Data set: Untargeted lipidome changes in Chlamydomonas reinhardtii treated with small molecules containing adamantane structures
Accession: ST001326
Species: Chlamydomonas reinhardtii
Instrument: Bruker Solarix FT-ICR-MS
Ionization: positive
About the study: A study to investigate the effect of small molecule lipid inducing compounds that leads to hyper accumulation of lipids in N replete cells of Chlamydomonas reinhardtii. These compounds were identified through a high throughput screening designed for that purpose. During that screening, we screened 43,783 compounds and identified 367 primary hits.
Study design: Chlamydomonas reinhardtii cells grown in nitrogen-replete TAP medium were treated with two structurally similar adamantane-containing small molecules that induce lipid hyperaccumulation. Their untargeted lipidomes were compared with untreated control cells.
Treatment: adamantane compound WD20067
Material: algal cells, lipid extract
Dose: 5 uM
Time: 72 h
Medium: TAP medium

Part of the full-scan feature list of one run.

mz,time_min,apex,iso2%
950.484,24.54,3.9e6,-
841.572,24.54,3.4e6,-
252.536,24.54,2.3e6,-
648.939,24.54,2.2e6,-
378.800,24.55,5.8e6,-
189.155,24.55,3.3e6,-
407.295,24.55,2.8e6,-
841.651,24.55,2.5e6,-
1635.072,24.55,2.3e6,-
759.457,24.55,2.3e6,-
435.819,24.55,2.2e6,-
778.511,24.55,2.1e6,-
1790.109,24.56,5.0e6,-
189.392,24.56,4.1e6,-
798.531,24.56,3.9e6,-
252.529,24.56,3.7e6,-
936.769,24.56,3.6e6,-
1676.126,24.56,3.4e6,-
756.777,24.56,3.3e6,-
757.767,24.56,2.3e6,-
770.571,24.56,1.8e6,-
841.631,24.58,3.6e6,-
151.317,24.58,2.6e6,-
798.599,24.58,2.2e6,-
756.857,24.58,2.2e6,-
189.138,24.59,9.1e6,-
252.174,24.59,8.7e6,-
290.501,24.59,8.6e6,-
730.490,24.59,7.7e6,-
189.388,24.59,5.5e6,-
1687.123,24.59,4.1e6,54
740.347,24.59,3.2e6,-
871.163,24.59,2.9e6,-
252.169,24.59,2.9e6,-
174.307,24.59,2.5e6,-
730.390,24.59,2.3e6,-
842.576,24.59,2.2e6,-
189.134,24.59,2.1e6,-
217.880,24.59,2.0e6,-
950.560,24.60,7.4e6,19
778.480,24.60,3.2e6,-
1408.040,24.60,3.2e6,-
1609.057,24.60,2.0e6,-
757.244,24.60,2.0e6,-
762.522,24.60,1.9e6,-
189.148,24.61,7.2e6,-
871.734,24.61,5.2e6,-
1940.441,24.61,4.7e6,-
705.389,24.61,3.3e6,-
1923.776,24.61,3.1e6,-
731.495,24.62,4.1e6,-
252.216,24.62,3.0e6,-
872.820,24.62,2.2e6,-
1495.965,24.62,1.9e6,-
1932.046,24.63,5.2e6,-
174.309,24.63,3.4e6,-
1923.750,24.63,3.2e6,-
579.517,24.63,3.1e6,-
436.323,24.63,2.4e6,-
779.483,24.63,1.9e6,-
1611.007,24.64,6.1e6,62
1460.050,24.64,5.2e6,59
768.562,24.64,5.1e6,-
768.497,24.64,5.0e6,-
436.784,24.64,3.9e6,-
1429.957,24.64,2.1e6,-
762.585,24.64,1.9e6,-
189.138,24.65,9.1e6,-
730.528,24.65,7.5e6,-
893.500,24.65,7.2e6,-
768.536,24.65,3.2e6,54
378.795,24.65,3.0e6,-
1569.983,24.65,2.0e6,-
1610.063,24.65,2.0e6,-
716.490,24.65,2.0e6,-
1498.030,24.65,2.0e6,-
1622.033,24.66,8.3e6,62
704.387,24.66,6.9e6,-
217.904,24.66,5.4e6,-
798.549,24.66,5.4e6,53
872.684,24.66,4.6e6,-
1576.035,24.66,4.3e6,-
874.343,24.66,2.9e6,-
775.556,24.66,2.7e6,-
352.246,24.67,7.1e6,-
352.258,24.67,4.5e6,-
690.443,24.67,4.0e6,-
871.132,24.67,3.3e6,-
757.637,24.67,3.0e6,-
1440.934,24.67,2.6e6,-
1525.019,24.67,2.5e6,-
844.603,24.67,2.1e6,-
234.842,24.67,1.9e6,-
1497.025,24.69,2.9e6,-
887.523,24.69,2.9e6,-
1627.552,24.69,2.6e6,-
387.272,24.69,2.6e6,-
769.565,24.69,2.6e6,-
1466.992,24.69,2.2e6,-
1526.064,24.69,2.2e6,-
774.416,24.69,2.0e6,-
1430.962,24.69,2.0e6,-
798.502,24.70,6.2e6,16
174.316,24.70,4.5e6,-
1575.030,24.70,3.9e6,-
579.524,24.70,3.2e6,-
1447.018,24.70,3.0e6,-
352.269,24.70,2.7e6,-
1577.039,24.70,2.5e6,-
1464.018,24.70,2.0e6,71
844.548,24.70,1.9e6,-
290.842,24.71,9.0e6,-
218.135,24.71,9.0e6,-
704.434,24.71,8.2e6,-
871.763,24.71,7.6e6,-
290.835,24.71,5.6e6,-
290.557,24.71,5.2e6,-
1560.987,24.71,5.0e6,-
716.508,24.71,4.9e6,-
871.823,24.71,4.0e6,-
290.880,24.71,3.5e6,-
872.266,24.71,3.0e6,-
217.913,24.71,2.8e6,-
778.546,24.71,2.6e6,-
779.548,24.71,2.4e6,-
174.510,24.71,2.3e6,-
1525.076,24.71,2.1e6,-
798.572,24.72,7.0e6,-
872.650,24.72,6.7e6,-
1936.237,24.72,5.9e6,-
1927.908,24.72,4.1e6,-
800.610,24.72,3.1e6,-
1628.820,24.72,2.1e6,-
1628.556,24.72,1.9e6,-
1745.688,24.73,3.7e6,-
887.460,24.73,2.5e6,-
580.704,24.73,2.2e6,-
648.875,24.73,2.0e6,-
217.881,24.73,2.0e6,-
1473.022,24.73,2.0e6,-
1462.000,24.73,1.8e6,-
690.493,24.74,9.2e6,-
1741.123,24.74,8.7e6,-
1533.935,24.74,8.2e6,60
774.474,24.74,4.0e6,-
636.545,24.74,2.8e6,-
174.309,24.74,2.3e6,-
378.780,24.74,2.2e6,-
872.802,24.74,2.0e6,-
217.898,24.75,6.8e6,-
1932.066,24.75,5.2e6,-
800.571,24.75,2.2e6,-
1561.984,24.76,4.9e6,-
1744.356,24.76,4.3e6,-
871.023,24.77,7.8e6,13
435.840,24.77,4.4e6,-
774.557,24.77,4.4e6,-
691.496,24.77,4.1e6,-
871.159,24.79,5.7e6,-
716.451,24.79,3.0e6,-
580.772,24.81,2.0e6,-
217.907,24.83,5.7e6,-
1744.353,24.83,4.1e6,-
580.980,24.83,3.2e6,-
1799.980,24.83,2.2e6,-
1587.000,24.83,2.1e6,60
290.869,24.84,4.8e6,-
435.499,24.84,3.9e6,-
435.517,24.84,2.2e6,-
174.320,24.85,7.3e6,-
580.676,24.85,4.4e6,-
870.834,24.85,4.3e6,-
174.516,24.85,3.9e6,-
437.250,24.85,3.8e6,-
174.313,24.85,2.9e6,-
174.513,24.85,2.6e6,-
174.328,24.85,2.5e6,-
580.612,24.85,2.5e6,-
217.913,24.85,2.5e6,-
873.650,24.85,2.5e6,-
580.841,24.85,2.2e6,-
936.601,24.85,2.2e6,-
893.539,24.85,1.8e6,-
436.320,24.86,6.6e6,-
218.147,24.86,4.3e6,-
1744.583,24.86,4.1e6,-
581.175,24.86,3.8e6,-
871.830,24.86,3.8e6,-
580.701,24.86,3.0e6,-
174.330,24.86,2.1e6,-
218.385,24.86,1.9e6,-
1940.392,24.87,4.7e6,-
580.647,24.87,3.3e6,-
1740.905,24.87,2.4e6,-
1800.977,24.89,3.0e6,-
437.268,24.89,2.8e6,-
435.702,24.89,2.4e6,-
872.718,24.90,5.1e6,-
929.572,24.90,2.0e6,-
1745.586,24.90,2.0e6,-
871.138,24.91,3.6e6,-
291.176,24.91,2.3e6,-
291.191,24.91,2.3e6,-
648.820,24.91,2.0e6,-
871.855,24.92,4.5e6,-
1092.575,24.92,2.1e6,-
648.309,24.92,2.1e6,-
929.505,24.92,2.0e6,-
174.316,24.93,5.2e6,-
872.629,24.94,4.5e6,-
174.324,24.94,3.2e6,-
174.310,24.94,2.9e6,-
1511.959,24.94,2.4e6,-
1936.204,24.95,5.9e6,-
580.706,24.95,2.2e6,-
871.160,24.96,5.5e6,-
1092.701,24.96,3.9e6,-
1488.959,24.96,3.4e6,-
1745.357,24.96,2.0e6,-
1533.795,24.96,1.9e6,-
1491.984,24.97,4.0e6,-
1923.740,24.97,2.9e6,-
1092.566,24.97,2.0e6,-
290.556,24.99,2.7e6,-
1569.975,24.99,2.4e6,52
1764.032,24.99,2.1e6,99
648.433,24.99,1.9e6,-
871.183,25.00,2.9e6,-
871.110,25.00,2.8e6,-
290.492,25.00,2.5e6,-
1512.000,25.00,2.4e6,-
290.865,25.01,3.7e6,-
1944.605,25.01,2.9e6,-
636.499,25.01,2.9e6,-
174.313,25.01,2.5e6,-
1065.568,25.01,2.0e6,-
1490.011,25.02,7.8e6,-
1466.025,25.02,6.6e6,55
290.552,25.02,4.4e6,-
871.832,25.02,3.6e6,-
436.778,25.02,3.0e6,-
1436.065,25.02,2.5e6,-
1652.086,25.02,2.0e6,-
290.878,25.02,1.8e6,-
1255.028,25.02,1.8e6,52
938.553,25.03,8.1e6,19
938.617,25.03,7.6e6,-
1487.997,25.03,4.0e6,-
732.410,25.03,2.2e6,-
744.560,25.03,2.1e6,-
1232.032,25.04,5.8e6,-
893.489,25.04,4.6e6,-
718.547,25.04,3.2e6,-
964.626,25.04,2.9e6,-
748.526,25.04,2.1e6,-
1206.871,25.04,2.0e6,-
706.490,25.05,6.3e6,-
871.715,25.05,4.3e6,-
791.594,25.05,3.3e6,-
1653.088,25.05,2.4e6,33
894.433,25.05,2.2e6,-
469.291,25.05,2.2e6,-
938.479,25.06,3.5e6,-
1235.983,25.06,3.0e6,40
964.563,25.06,3.0e6,-
636.465,25.06,2.7e6,-
1231.029,25.07,6.6e6,-
1613.012,25.07,5.4e6,55
1465.885,25.07,2.7e6,-
730.522,25.07,2.0e6,-
832.622,25.07,1.8e6,-
938.650,25.08,8.2e6,19
290.549,25.08,5.7e6,-
964.663,25.08,4.5e6,20
1233.035,25.08,2.8e6,-
939.599,25.08,2.7e6,-
1230.940,25.08,2.3e6,-
1310.986,25.08,2.3e6,-
936.636,25.08,1.9e6,-
964.484,25.08,1.9e6,-
647.944,25.08,1.8e6,-
756.520,25.10,6.7e6,-
798.618,25.10,6.2e6,17
893.512,25.10,4.0e6,39
1927.848,25.11,4.3e6,-
817.589,25.11,1.9e6,-
1094.590,25.12,2.6e6,-
1094.639,25.13,5.6e6,33
1094.484,25.13,3.8e6,28
798.580,25.13,3.4e6,-
577.444,25.13,3.0e6,-
1182.019,25.13,2.8e6,-
764.596,25.13,2.2e6,-
817.651,25.13,2.1e6,-
647.365,25.13,2.0e6,-
816.589,25.14,4.4e6,-
1181.017,25.14,3.3e6,-
647.444,25.15,6.7e6,-
1211.984,25.15,6.3e6,36
647.425,25.15,3.9e6,-
577.487,25.16,4.7e6,-
650.641,25.16,2.8e6,-
648.365,25.16,2.2e6,-
1095.597,25.16,2.0e6,-
612.472,25.17,5.0e6,-
791.612,25.17,2.6e6,-
654.588,25.17,2.4e6,-
843.629,25.17,2.2e6,-
1338.885,25.17,1.9e6,-
1211.703,25.17,1.9e6,-
926.579,25.17,1.9e6,-
1206.750,25.18,6.1e6,35
1936.225,25.18,5.9e6,-
1206.880,25.18,5.5e6,38
1211.834,25.18,2.2e6,-
252.861,25.18,2.1e6,-
798.600,25.20,7.1e6,27
647.403,25.20,2.7e6,-
366.278,25.21,7.6e6,-
612.504,25.21,7.5e6,-
353.254,25.21,6.6e6,-
798.550,25.21,4.7e6,23
858.558,25.21,3.3e6,-
353.270,25.21,3.0e6,-
306.258,25.21,2.1e6,-
734.545,25.22,8.1e6,-
1944.625,25.22,2.9e6,-
648.405,25.22,2.6e6,-
843.650,25.23,3.3e6,-
395.282,25.23,2.4e6,-
565.556,25.23,2.4e6,-
366.303,25.23,2.2e6,-
759.373,25.23,2.2e6,-
1160.043,25.23,2.2e6,-
244.190,25.23,1.9e6,-
860.644,25.23,1.8e6,-
252.862,25.24,4.8e6,-
379.310,25.24,4.7e6,-
1336.658,25.24,4.6e6,-
858.635,25.24,3.5e6,-
764.575,25.24,2.9e6,-
1338.664,25.24,1.8e6,-
1337.661,25.25,3.8e6,-
189.641,25.25,3.6e6,-
366.286,25.25,3.3e6,-
1340.006,25.25,2.2e6,-
1161.048,25.26,2.1e6,-
379.811,25.27,3.0e6,-
612.526,25.27,2.6e6,-
758.294,25.27,2.6e6,-
764.532,25.27,2.2e6,-
873.532,25.28,7.4e6,-
858.614,25.28,3.4e6,-
1944.602,25.28,3.0e6,-
1923.730,25.28,3.0e6,-
732.669,25.28,2.5e6,-
780.535,25.28,2.3e6,-
252.858,25.30,9.2e6,-
435.776,25.30,3.5e6,-
706.405,25.31,6.1e6,-
742.635,25.31,3.5e6,-
790.615,25.31,3.2e6,-
353.266,25.32,3.9e6,-
759.695,25.32,3.3e6,-
247.500,25.32,3.0e6,-
1944.563,25.32,3.0e6,-
371.266,25.33,3.9e6,-
732.627,25.33,3.7e6,-
741.918,25.33,3.6e6,-
185.628,25.33,2.3e6,-
247.495,25.33,1.9e6,-
247.509,25.33,1.8e6,-
601.506,25.34,8.8e6,-
371.226,25.34,3.6e6,-
247.512,25.34,3.1e6,-
408.789,25.34,2.5e6,-
743.010,25.34,2.3e6,-
185.631,25.34,2.0e6,-
816.497,25.35,7.7e6,-
1940.356,25.35,4.8e6,-
252.888,25.35,3.7e6,-
742.091,25.35,2.0e6,-
1856.731,25.35,2.0e6,-
1505.982,25.35,1.9e6,-
758.300,25.36,7.9e6,-
151.719,25.36,5.9e6,-
758.250,25.36,5.3e6,-
247.506,25.36,5.0e6,-
758.776,25.36,4.3e6,-
247.519,25.36,2.9e6,-
953.592,25.36,2.7e6,-
2225.386,25.37,5.7e6,97
742.602,25.37,5.5e6,-
742.281,25.37,4.5e6,-
602.509,25.37,4.1e6,-
601.471,25.37,3.7e6,-
1484.276,25.37,3.6e6,-
1855.220,25.37,3.3e6,-
953.506,25.37,2.3e6,-
1484.492,25.37,2.2e6,-
